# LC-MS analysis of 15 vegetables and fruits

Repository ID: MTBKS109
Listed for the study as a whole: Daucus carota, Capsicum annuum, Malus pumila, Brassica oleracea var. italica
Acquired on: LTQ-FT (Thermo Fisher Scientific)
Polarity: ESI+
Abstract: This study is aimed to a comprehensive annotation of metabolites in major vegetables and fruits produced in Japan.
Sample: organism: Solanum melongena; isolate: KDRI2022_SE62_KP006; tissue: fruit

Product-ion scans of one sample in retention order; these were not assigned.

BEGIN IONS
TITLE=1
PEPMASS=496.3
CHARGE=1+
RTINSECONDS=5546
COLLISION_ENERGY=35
184.0 379
478.3 999
END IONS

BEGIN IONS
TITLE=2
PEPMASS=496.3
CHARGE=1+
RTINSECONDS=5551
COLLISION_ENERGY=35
184.0 390
478.4 999
END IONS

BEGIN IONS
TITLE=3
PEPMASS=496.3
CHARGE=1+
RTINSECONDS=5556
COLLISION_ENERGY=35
184.0 335
478.4 999
END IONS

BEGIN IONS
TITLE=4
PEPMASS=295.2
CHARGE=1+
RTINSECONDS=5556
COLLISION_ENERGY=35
277.2 999
END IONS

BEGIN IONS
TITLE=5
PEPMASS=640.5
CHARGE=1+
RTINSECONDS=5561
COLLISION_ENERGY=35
189.0 113
226.2 120
249.2 67
254.1 78
293.3 96
309.6 116
318.1 63
333.4 365
335.6 136
342.3 106
350.6 67
371.3 66
372.1 223
373.4 87
387.2 204
389.3 665
390.3 318
405.6 62
406.8 160
407.7 273
417.5 68
519.3 71
543.4 87
546.3 91
581.3 296
591.3 165
595.6 69
598.3 135
604.3 256
609.3 78
611.3 199
612.4 139
613.3 63
621.4 595
622.5 999
623.4 238
END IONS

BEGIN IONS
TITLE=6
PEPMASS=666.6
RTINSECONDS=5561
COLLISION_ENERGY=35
225.1 112
235.0 128
275.2 391
277.3 208
289.3 430
291.2 599
293.3 743
294.4 104
301.0 278
306.9 146
309.3 279
313.0 121
356.2 105
381.4 152
402.3 199
427.2 105
432.2 312
461.5 167
465.4 363
483.5 174
495.4 130
517.3 104
523.7 195
527.6 235
559.6 105
585.3 154
599.5 759
609.5 114
616.3 129
617.3 538
620.2 135
621.4 115
622.6 306
630.4 191
648.3 999
649.2 666
END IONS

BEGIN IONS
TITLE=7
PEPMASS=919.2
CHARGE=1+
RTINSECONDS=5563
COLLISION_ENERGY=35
303.1 662
465.1 226
757.2 999
END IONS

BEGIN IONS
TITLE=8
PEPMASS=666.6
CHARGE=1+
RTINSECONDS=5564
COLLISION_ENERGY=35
239.1 264
257.0 121
273.3 121
275.4 133
287.3 141
289.1 762
289.7 173
291.4 174
293.2 961
307.1 517
309.1 139
311.4 156
338.0 180
359.9 195
399.6 109
403.4 168
405.7 136
416.2 146
442.2 119
455.3 106
475.2 191
499.6 159
510.5 259
554.5 242
563.5 143
571.5 258
598.8 240
599.6 356
602.9 157
612.9 131
617.2 731
630.8 756
631.5 543
648.0 999
648.6 533
649.4 177
END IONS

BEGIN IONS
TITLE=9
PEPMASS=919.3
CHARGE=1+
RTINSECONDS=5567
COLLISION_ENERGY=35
303.1 861
465.1 206
757.1 999
END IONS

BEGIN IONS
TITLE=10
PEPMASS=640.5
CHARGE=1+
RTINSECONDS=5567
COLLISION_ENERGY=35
190.8 71
204.8 110
293.3 77
311.2 145
313.1 62
329.2 69
330.5 65
331.3 75
333.5 441
335.4 309
369.1 178
371.3 193
373.4 66
387.0 215
388.3 96
389.2 784
390.3 214
406.9 144
407.8 125
464.9 83
503.6 99
542.9 113
552.5 125
555.6 77
564.5 96
573.3 93
574.3 74
581.3 147
582.4 117
587.4 84
591.0 123
605.3 168
611.8 130
621.4 446
622.5 999
623.4 347
END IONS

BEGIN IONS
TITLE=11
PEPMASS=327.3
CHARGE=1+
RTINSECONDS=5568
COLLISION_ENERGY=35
97.0 22
129.0 23
130.0 27
213.2 34
214.1 36
227.1 23
228.0 34
249.3 20
250.2 46
282.2 57
292.2 57
310.2 999
END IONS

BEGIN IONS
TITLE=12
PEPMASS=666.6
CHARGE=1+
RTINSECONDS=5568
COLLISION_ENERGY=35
239.1 105
271.0 118
275.0 152
287.1 168
291.2 377
293.2 237
301.0 95
302.1 123
307.1 258
311.1 84
313.6 158
323.2 115
330.3 155
387.0 115
474.0 121
495.0 86
504.4 96
530.9 84
538.7 154
541.2 105
546.2 84
560.6 162
580.7 99
581.6 154
592.4 121
599.4 440
616.8 107
617.6 203
619.6 142
620.6 92
621.4 128
631.4 247
632.6 84
634.8 180
648.4 999
649.3 321
END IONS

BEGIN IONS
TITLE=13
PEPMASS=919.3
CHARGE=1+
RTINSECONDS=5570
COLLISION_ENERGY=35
303.1 714
464.4 20
465.2 163
627.2 33
756.6 77
757.2 999
END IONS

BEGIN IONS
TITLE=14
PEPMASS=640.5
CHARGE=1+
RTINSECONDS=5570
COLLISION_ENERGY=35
230.8 61
293.0 66
296.2 61
311.0 71
313.3 62
331.3 98
333.4 258
335.3 73
341.3 63
346.3 95
348.3 62
369.3 171
371.4 318
387.1 335
388.3 67
389.3 564
390.3 191
406.9 190
408.3 91
410.1 68
464.8 63
476.2 63
513.2 71
538.0 104
548.3 83
567.5 88
581.5 170
582.6 65
587.1 212
599.5 60
604.2 89
611.4 245
612.6 132
621.4 660
622.4 999
623.5 135
END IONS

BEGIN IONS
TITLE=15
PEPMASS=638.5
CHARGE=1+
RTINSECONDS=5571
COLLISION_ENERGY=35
204.8 140
232.7 106
236.2 106
249.1 134
291.1 245
293.1 427
295.1 271
309.3 279
326.2 279
329.1 190
332.7 228
336.9 153
376.1 138
387.5 232
396.1 226
435.3 103
463.5 130
491.4 176
503.5 119
517.7 109
539.4 191
542.2 109
576.7 147
580.2 347
581.4 242
585.1 163
592.4 198
598.4 112
602.9 999
603.6 187
606.2 431
608.0 121
610.7 123
611.5 304
620.4 730
621.5 529
END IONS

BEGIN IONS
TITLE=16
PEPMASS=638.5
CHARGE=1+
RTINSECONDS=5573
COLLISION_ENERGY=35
219.2 65
279.2 88
291.1 94
293.3 275
295.3 257
308.3 86
326.5 64
329.1 212
331.3 81
346.3 86
349.3 70
363.6 128
387.1 241
396.2 141
397.4 59
415.5 55
431.3 119
457.0 98
552.4 62
567.4 73
581.1 136
585.5 97
589.3 76
592.0 221
594.4 63
602.0 59
603.3 999
606.5 95
607.3 111
610.2 57
611.4 102
619.4 302
620.6 601
621.4 590
629.3 79
638.8 81
END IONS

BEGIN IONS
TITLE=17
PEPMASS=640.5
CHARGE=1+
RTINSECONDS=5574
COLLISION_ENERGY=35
227.2 91
260.2 62
287.3 79
312.2 95
318.3 114
331.1 96
333.4 567
334.3 156
335.5 148
342.4 63
349.1 108
367.0 89
372.4 75
375.5 85
389.2 122
390.3 225
391.5 76
407.1 126
441.1 85
444.8 116
467.4 121
507.4 75
529.2 60
543.4 260
547.4 121
569.5 65
581.4 357
583.4 63
584.4 65
587.6 249
595.5 121
605.6 62
612.5 149
613.7 122
622.6 408
623.4 999
END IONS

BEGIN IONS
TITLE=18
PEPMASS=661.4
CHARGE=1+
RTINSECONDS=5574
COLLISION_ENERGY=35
218.0 54
275.3 48
291.2 70
308.2 127
334.3 51
335.1 161
336.2 69
343.2 65
348.8 68
349.7 51
351.3 68
353.4 49
367.1 91
368.1 45
377.4 56
378.5 116
453.2 47
463.4 130
475.2 113
503.4 70
505.5 110
507.3 69
515.6 73
531.8 49
535.4 114
536.3 110
543.3 64
561.4 62
575.4 66
576.1 47
615.3 116
626.5 62
642.5 282
643.4 999
644.4 106
645.5 44
END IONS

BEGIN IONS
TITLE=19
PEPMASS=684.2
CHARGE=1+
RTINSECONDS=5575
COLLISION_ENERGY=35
249.0 22
267.1 55
277.1 28
281.1 24
291.1 37
293.1 46
294.5 21
325.0 50
341.1 522
355.0 205
358.4 41
429.0 999
445.1 21
617.4 33
665.4 75
666.4 53
END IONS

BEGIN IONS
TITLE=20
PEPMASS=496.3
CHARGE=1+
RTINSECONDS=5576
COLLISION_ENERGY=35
184.0 360
478.3 999
END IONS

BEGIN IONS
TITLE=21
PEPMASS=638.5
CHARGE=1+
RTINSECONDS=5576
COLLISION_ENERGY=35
241.8 66
254.7 84
277.4 154
291.1 248
293.3 138
294.8 122
308.9 99
329.1 73
333.4 67
341.5 67
344.0 136
385.1 111
387.2 239
388.3 127
396.3 98
414.1 76
431.2 62
478.8 85
531.1 142
550.4 100
553.3 80
555.4 69
567.6 96
571.2 115
579.4 116
584.5 96
585.4 140
589.3 258
592.3 68
602.8 210
603.4 533
606.1 90
607.1 167
610.3 62
620.3 999
621.3 604
END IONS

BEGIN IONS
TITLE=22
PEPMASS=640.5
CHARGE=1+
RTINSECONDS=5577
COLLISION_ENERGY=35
275.2 97
295.4 50
329.2 77
331.1 133
333.4 328
335.3 169
336.6 46
347.0 151
349.4 87
354.3 47
368.9 72
373.7 57
375.2 96
385.2 79
389.3 108
390.3 321
391.3 52
408.1 187
409.2 60
465.2 43
476.1 54
525.4 58
529.5 50
543.4 116
544.6 68
578.4 66
581.4 351
582.4 76
592.2 57
605.4 55
609.3 119
612.6 85
613.5 76
622.5 441
623.4 999
624.4 105
END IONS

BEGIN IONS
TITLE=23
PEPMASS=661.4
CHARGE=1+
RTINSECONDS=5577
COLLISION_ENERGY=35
281.1 78
308.5 136
316.9 62
322.9 40
336.4 80
337.6 110
338.3 66
349.3 177
351.3 248
352.7 55
353.4 141
354.5 53
357.2 43
361.0 53
367.2 128
378.5 58
415.3 97
455.0 67
459.4 40
489.2 52
531.1 83
533.2 44
535.4 143
547.2 56
573.5 161
575.7 100
599.6 42
610.8 40
615.4 137
623.4 56
624.9 86
625.6 51
629.0 70
633.4 141
642.7 387
643.4 999
END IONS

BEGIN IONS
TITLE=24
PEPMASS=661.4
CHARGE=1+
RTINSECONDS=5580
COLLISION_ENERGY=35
308.4 85
309.2 111
317.2 91
333.2 229
335.0 109
336.4 152
349.1 101
351.3 300
352.4 148
353.5 64
367.2 223
369.3 60
399.1 64
403.4 111
418.2 72
441.5 131
465.0 84
473.3 68
489.3 118
505.3 66
527.4 142
535.5 126
543.4 94
547.5 157
573.4 217
587.4 130
599.0 64
601.5 96
615.4 78
623.4 98
625.5 229
626.4 63
632.8 67
642.8 697
643.5 999
644.6 130
END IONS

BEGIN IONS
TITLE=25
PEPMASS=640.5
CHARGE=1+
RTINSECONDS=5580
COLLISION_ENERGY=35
264.2 67
278.1 70
293.4 129
296.3 66
307.1 81
331.2 124
333.4 311
334.6 272
335.5 227
349.4 169
365.4 68
369.2 186
370.3 67
389.5 114
390.3 272
391.3 103
425.8 62
439.6 65
457.5 63
465.2 69
467.2 86
469.3 78
485.1 68
487.1 93
503.2 88
529.4 113
539.4 68
544.6 70
565.5 108
588.1 169
595.5 209
605.4 140
606.2 67
612.8 164
622.7 786
623.5 999
END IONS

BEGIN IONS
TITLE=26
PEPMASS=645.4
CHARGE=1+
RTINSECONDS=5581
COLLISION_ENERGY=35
315.3 78
317.3 53
321.3 24
333.3 56
335.2 123
336.6 24
351.3 168
352.4 32
353.3 113
441.3 28
487.3 172
489.4 381
527.4 43
529.5 74
575.5 163
609.4 83
610.4 22
627.4 999
628.5 140
END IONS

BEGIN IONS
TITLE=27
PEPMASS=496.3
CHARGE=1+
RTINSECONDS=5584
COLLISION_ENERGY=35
184.0 415
478.4 999
END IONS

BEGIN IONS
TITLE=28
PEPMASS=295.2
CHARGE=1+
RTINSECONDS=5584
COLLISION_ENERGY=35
277.2 999
END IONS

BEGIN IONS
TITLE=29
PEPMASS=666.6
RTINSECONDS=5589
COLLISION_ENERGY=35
229.1 129
237.2 104
259.2 110
273.2 100
275.3 116
277.2 203
289.1 106
291.2 436
293.2 187
305.3 155
307.1 145
309.2 146
310.0 120
313.1 200
322.7 155
339.0 166
355.3 104
415.3 150
472.9 120
514.6 151
534.5 244
554.4 452
568.1 156
579.9 237
581.3 399
591.8 116
595.5 186
598.9 363
599.5 999
617.2 547
630.8 252
647.6 213
648.3 659
649.2 483
650.0 199
657.2 149
END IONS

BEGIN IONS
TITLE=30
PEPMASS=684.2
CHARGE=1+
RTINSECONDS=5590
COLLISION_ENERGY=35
221.0 34
267.0 42
281.1 31
291.2 24
293.0 22
295.2 26
325.0 78
341.0 485
355.1 144
358.6 36
429.0 999
445.0 26
665.4 44
666.4 24
END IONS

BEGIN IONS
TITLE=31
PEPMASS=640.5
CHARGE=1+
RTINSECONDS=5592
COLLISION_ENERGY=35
204.8 152
277.6 108
293.2 197
295.2 437
302.2 97
311.2 97
333.3 348
334.2 172
335.5 164
348.1 106
370.2 84
371.2 297
373.3 122
388.1 81
389.3 607
390.3 517
404.9 106
406.9 335
407.7 89
467.0 355
559.4 91
566.5 84
568.1 91
569.1 92
584.9 77
587.3 325
594.2 136
595.4 127
596.4 128
604.9 308
608.5 76
610.3 126
611.6 176
612.5 183
621.4 500
622.4 999
END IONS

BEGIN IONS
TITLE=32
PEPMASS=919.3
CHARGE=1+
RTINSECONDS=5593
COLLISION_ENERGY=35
303.1 644
465.2 182
757.0 999
END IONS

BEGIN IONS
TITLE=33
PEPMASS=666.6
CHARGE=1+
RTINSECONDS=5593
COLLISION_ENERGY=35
271.0 108
287.1 101
291.4 367
293.2 549
304.9 158
307.3 146
325.2 127
335.6 111
345.5 141
372.5 93
373.3 134
375.3 119
379.2 131
384.4 149
387.1 181
464.3 101
467.4 117
473.1 144
495.4 169
501.2 93
549.7 157
567.4 195
581.4 221
583.4 106
599.4 480
603.7 160
607.6 99
613.1 150
614.1 106
617.3 999
631.3 180
635.3 338
642.6 119
648.1 586
648.7 655
649.6 267
END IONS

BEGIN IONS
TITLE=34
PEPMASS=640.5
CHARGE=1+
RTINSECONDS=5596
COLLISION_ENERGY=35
205.2 114
219.2 101
220.9 137
291.3 121
293.1 224
295.0 249
312.8 100
333.3 292
335.4 179
369.2 93
370.7 265
371.5 222
372.3 145
387.0 578
388.6 133
389.3 561
390.3 270
406.3 123
406.9 144
407.9 81
561.3 82
565.0 96
566.5 101
568.8 78
578.4 100
582.8 98
587.0 243
591.1 161
593.5 105
594.5 120
604.9 201
611.5 351
612.5 350
621.5 999
622.6 965
623.4 211
END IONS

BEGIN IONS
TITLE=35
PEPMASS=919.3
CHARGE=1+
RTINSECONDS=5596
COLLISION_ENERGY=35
303.0 664
465.0 183
627.1 25
681.5 28
757.0 999
END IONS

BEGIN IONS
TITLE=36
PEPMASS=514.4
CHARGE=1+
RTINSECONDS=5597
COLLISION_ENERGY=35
166.2 63
177.1 31
207.3 36
223.0 61
235.2 52
254.2 48
255.1 41
260.3 59
270.3 38
273.3 47
277.1 120
291.3 51
293.4 72
295.0 233
304.4 34
306.3 40
310.0 42
310.9 43
359.9 67
367.3 57
438.2 50
440.0 46
441.4 33
445.3 33
447.6 235
450.3 87
454.2 86
463.2 36
464.6 101
465.4 999
468.0 47
472.2 41
478.3 77
483.1 51
496.3 228
497.3 142
END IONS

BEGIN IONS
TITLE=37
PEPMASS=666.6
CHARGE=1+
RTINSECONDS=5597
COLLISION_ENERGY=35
257.2 175
261.3 176
277.2 452
289.1 385
291.3 999
293.2 806
301.3 182
305.1 185
307.4 167
372.3 151
373.6 153
415.0 193
432.1 177
463.5 178
465.3 161
471.4 156
486.2 177
501.6 177
533.4 153
554.5 145
560.7 147
567.2 207
578.9 151
580.4 288
592.0 168
599.4 969
603.2 179
608.3 173
609.8 133
617.2 808
621.4 157
630.4 315
634.3 225
635.4 430
648.5 840
649.5 203
END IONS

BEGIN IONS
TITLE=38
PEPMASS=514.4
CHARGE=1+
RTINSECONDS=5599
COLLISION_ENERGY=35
152.8 54
187.2 54
246.9 72
252.0 132
262.0 84
267.3 74
275.5 145
277.4 186
288.9 95
293.3 350
295.0 344
297.2 74
298.3 169
306.5 134
311.8 191
315.1 79
345.2 71
351.8 73
357.4 56
401.4 98
411.5 151
415.4 164
416.3 94
425.4 64
428.2 153
429.3 85
440.2 95
447.2 371
452.5 54
459.5 66
465.4 999
468.7 112
478.4 526
482.2 139
496.4 366
497.4 149
END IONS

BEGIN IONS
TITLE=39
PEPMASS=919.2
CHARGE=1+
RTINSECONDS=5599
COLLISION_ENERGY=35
303.1 697
464.5 24
465.1 225
626.9 29
681.4 33
757.1 999
END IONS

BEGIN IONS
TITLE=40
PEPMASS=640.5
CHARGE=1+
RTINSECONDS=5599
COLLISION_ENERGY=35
215.1 129
259.4 98
275.2 90
282.7 82
308.7 111
332.3 153
333.5 607
335.5 216
342.4 121
347.3 115
369.3 190
371.3 388
372.3 86
373.3 164
374.3 142
383.2 92
387.3 171
388.2 184
389.4 776
390.3 289
406.7 340
407.7 119
408.4 90
412.2 106
480.8 101
555.6 123
569.3 124
602.9 97
605.3 105
606.4 90
609.0 90
611.5 305
612.7 102
621.3 513
622.4 999
623.4 238
END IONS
